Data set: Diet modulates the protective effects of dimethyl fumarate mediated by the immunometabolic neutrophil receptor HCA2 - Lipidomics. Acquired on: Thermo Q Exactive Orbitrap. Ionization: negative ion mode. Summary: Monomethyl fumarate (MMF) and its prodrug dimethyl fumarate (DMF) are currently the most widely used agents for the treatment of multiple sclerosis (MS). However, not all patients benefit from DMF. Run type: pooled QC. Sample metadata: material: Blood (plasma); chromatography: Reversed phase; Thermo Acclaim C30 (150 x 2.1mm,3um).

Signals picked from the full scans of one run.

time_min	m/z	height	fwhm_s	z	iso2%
4.16	409.3121	3.5e4	15	-	-
4.16	1102.2358	3.3e4	8	-	-
4.16	638.4061	3.3e4	10	-	-
4.16	715.1315	3.1e4	6	-	-
4.18	473.2839	3.3e4	6	-	-
4.21	825.1114	2.7e5	9	1	27
4.21	797.1163	5.1e4	7	1	-
4.21	540.3338	4.4e4	22	1	-
4.21	815.0821	4.0e4	9	1	59
4.23	398.2355	2.6e5	8	1	-
4.23	441.2050	1.8e5	8	1	-
4.23	842.1021	5.3e4	9	1	21
4.26	655.1634	1.4e5	8	1	41
4.26	754.0802	1.2e5	8	1	41
4.26	744.0523	7.4e4	8	1	68
4.26	645.1344	6.6e4	8	1	74
4.26	313.0800	6.1e4	8	-	-
4.26	395.2458	5.0e4	8	1	-
4.28	396.2200	3.7e5	10	1	-
4.28	583.2600	1.9e5	8	1	9
4.28	605.2422	6.6e4	8	1	-
4.28	494.3307	5.3e4	8	1	-
4.28	627.2242	3.6e4	8	1	-
4.31	457.0855	6.3e4	45	-	-
4.31	859.5428	3.7e4	7	1	-
4.31	589.4510	3.5e4	13	1	-
4.34	522.3242	1.0e5	8	1	-
4.34	466.3354	9.5e4	9	1	-
4.37	481.3022	9.6e4	10	1	-
4.37	724.4888	4.0e4	8	1	-
4.39	522.3598	3.0e5	11	1	5
4.39	981.1369	1.6e5	8	1	35
4.39	494.3647	1.1e5	11	1	-
4.39	463.2918	9.8e4	8	1	-
4.39	554.3865	8.9e4	11	1	-
4.39	998.1272	8.4e4	9	1	41
4.39	971.1078	7.4e4	8	1	57
4.39	464.3173	7.3e4	9	1	-
4.39	485.0719	5.7e4	9	1	14
4.39	718.3583	5.3e4	11	-	-
4.42	447.3105	4.3e4	11	1	-
4.42	467.3770	4.0e4	13	1	-
4.44	974.5718	5.0e4	10	1	23
4.44	524.3393	3.5e4	9	1	-
4.49	722.4678	5.6e4	11	1	-
4.52	727.4492	3.8e4	8	1	-
4.55	445.0879	3.7e4	10	1	21
4.58	501.3175	2.1e5	13	1	5
4.58	648.4745	7.0e4	10	1	9
4.60	423.3297	1.4e5	8	1	-
4.60	591.4672	5.4e4	12	1	-
4.66	477.3070	2.3e5	10	1	-
4.66	463.2914	6.8e4	10	1	-
4.68	967.5772	2.1e5	8	1	42
4.68	929.5850	1.3e5	10	1	26
4.68	994.5965	1.2e5	8	1	20
4.68	977.6064	4.6e4	8	1	20
4.68	709.4364	4.2e4	8	1	-
4.68	1095.5028	3.1e4	7	1	-
4.71	355.1598	1.1e5	7	-	-
4.71	547.9593	9.9e4	129	1	-
4.71	323.2217	7.6e4	8	-	-
4.71	615.9473	7.6e4	114	-	-
4.71	340.2126	5.7e4	10	1	-
4.71	751.9236	5.6e4	64	1	-
4.71	670.9052	4.7e4	48	1	-
4.71	449.3661	4.7e4	17	1	-
4.71	533.4578	4.5e4	7	-	-
4.71	737.4221	4.4e4	7	1	-
4.71	646.8610	4.3e4	33	-	-
4.71	1225.7837	3.9e4	7	1	37
4.71	665.3594	3.9e4	33	1	-
4.71	1091.5832	3.9e4	8	1	-
4.71	527.1852	3.5e4	8	-	-
4.71	819.9128	3.5e4	33	1	-
4.71	351.0136	3.4e4	94	-	-
4.71	459.1976	3.4e4	10	-	-
4.71	255.2342	3.3e4	8	-	-
4.71	1009.3733	3.3e4	7	-	-
4.71	873.3984	3.1e4	7	-	-
4.71	594.3987	3.1e4	7	-	-
4.71	669.4339	3.1e4	7	-	-
4.80	708.4923	9.3e4	10	1	-
4.80	349.2376	3.7e4	8	-	-
4.80	281.2499	3.5e4	8	-	-
4.80	366.2279	3.4e4	8	-	-
4.82	596.3968	3.0e5	11	1	7
4.82	536.3751	2.4e5	11	1	6
4.82	603.4541	6.3e4	11	1	-
4.82	622.4127	5.8e4	11	1	-
4.82	729.1828	5.7e4	8	1	47
4.82	664.3852	4.9e4	11	1	-
4.82	562.3908	4.7e4	12	1	-
4.82	732.3728	3.4e4	12	1	-
4.85	666.4392	1.6e5	12	1	8
4.85	606.4174	7.6e4	12	1	-
4.85	663.4760	7.4e4	11	1	-
4.85	1285.7683	3.1e4	8	1	-
4.90	958.5729	7.4e4	9	1	-
4.90	689.4902	4.7e4	15	1	-
4.97	1314.7197	1.2e5	10	1	38
5.00	987.6215	1.4e5	7	1	-
5.00	459.3279	1.0e5	19	1	-
5.00	815.1995	7.8e4	6	-	-
5.00	751.2705	6.8e4	11	-	-
5.00	663.2502	6.2e4	10	-	-
5.00	985.6063	5.7e4	9	1	-
5.00	849.2690	4.9e4	11	-	-
5.00	1053.2333	4.3e4	6	-	-
5.00	958.2056	3.8e4	11	-	-
5.00	629.9613	3.3e4	12	-	-
5.00	475.3799	3.1e4	15	-	-
5.02	873.2304	3.3e5	9	1	17
5.02	1089.5737	2.7e5	8	1	33
5.02	577.3185	2.3e5	9	1	-
5.02	1021.5868	2.0e5	8	1	43
5.02	1157.5610	1.9e5	8	1	19
5.02	491.3200	1.5e5	11	1	-
5.02	1225.5487	1.5e5	8	1	-
5.02	931.6180	1.3e5	6	1	-
5.02	727.2264	1.3e5	9	1	33
5.02	659.2394	1.1e5	9	1	59
5.02	1077.1926	1.1e5	11	1	-
5.02	595.2633	1.0e5	8	-	-
5.02	955.2336	1.0e5	9	-	-
5.02	1036.2518	9.9e4	8	-	-
5.02	795.2146	9.2e4	11	1	48
5.02	887.2466	8.8e4	11	1	-
5.02	487.3796	8.4e4	12	-	-
5.02	931.1896	8.0e4	11	-	-
5.02	593.4798	6.8e4	18	-	-
5.02	1361.5228	6.6e4	8	-	-
5.02	781.4701	6.4e4	9	-	-
5.02	731.2387	6.1e4	8	-	-
5.02	799.2261	6.1e4	11	-	-
5.02	618.2700	6.1e4	8	-	-
5.02	683.2831	5.8e4	10	-	-
5.02	935.2007	5.7e4	8	-	-
5.02	754.2449	5.6e4	10	-	-
5.02	686.2572	5.4e4	8	-	-
5.02	713.2941	5.4e4	8	-	-
5.02	1091.2096	5.2e4	10	-	-
5.02	615.2959	5.1e4	10	-	-
5.02	1429.5109	5.1e4	6	-	-
5.02	917.2571	5.1e4	8	-	-
5.02	822.2327	4.7e4	8	-	-
5.02	781.2816	4.6e4	10	-	-
5.02	547.3076	4.5e4	8	-	-
5.02	758.5047	4.3e4	8	-	-
5.02	1213.1667	4.3e4	10	-	-
5.02	645.3065	3.7e4	8	-	-
5.02	419.0014	3.1e4	109	-	-
5.05	523.2632	3.8e5	9	1	37
5.05	941.2180	2.2e5	11	1	19
5.05	1009.2056	1.8e5	11	1	-
5.05	832.2901	1.4e5	11	1	-
5.05	968.2646	1.0e5	9	1	-
5.05	863.2025	9.7e4	10	-	-
5.05	1293.5371	9.2e4	8	1	-
5.05	900.2778	8.9e4	11	1	-
5.05	1145.1799	7.3e4	10	-	-
5.05	591.2508	7.1e4	10	-	-
5.05	1023.2225	6.0e4	11	1	-
5.05	999.1772	5.7e4	11	-	-
5.05	1067.1652	5.3e4	11	-	-
5.05	1104.2388	4.7e4	10	-	-
5.05	985.2459	4.5e4	8	-	-
5.05	1159.1943	3.6e4	10	-	-
5.05	311.2020	3.3e4	11	-	-
5.05	1265.9831	3.1e4	11	-	-
5.07	819.2590	7.3e4	11	-	-
5.07	867.2134	4.8e4	9	-	-
5.07	890.2169	4.2e4	10	-	-
5.07	1135.1514	3.6e4	7	-	-
5.10	778.5320	9.0e4	8	1	-
5.10	441.0889	5.9e4	32	1	-
5.13	752.5162	9.9e4	9	1	-
5.18	690.7757	4.4e4	7	1	109
5.23	951.5796	3.8e5	8	1	49
5.23	978.5984	1.7e5	7	1	21
5.23	937.5855	3.4e4	7	-	-
5.25	508.3578	6.2e4	11	1	-
5.27	573.4544	3.8e4	43	-	-
5.29	467.3215	1.9e5	9	1	5
5.29	566.3638	5.5e4	11	1	-
5.32	676.5033	6.4e4	9	1	-
5.32	722.5070	5.4e4	11	1	-
5.32	547.3096	5.2e4	9	1	-
5.37	522.3949	4.2e4	13	1	-
5.39	1269.7710	5.8e4	7	1	35
5.39	582.4166	3.2e4	14	1	-
5.42	422.3082	1.2e5	9	1	-
5.42	509.3321	4.2e4	9	1	-
5.47	501.3971	3.4e4	16	-	-
5.49	463.3239	6.1e4	7	1	-
5.51	1151.7088	4.0e4	11	1	28
5.58	590.4482	6.1e4	11	-	-
5.58	1277.7252	3.2e4	9	1	-
5.65	1250.7371	5.6e4	13	1	-
5.68	673.3943	1.5e5	11	1	-
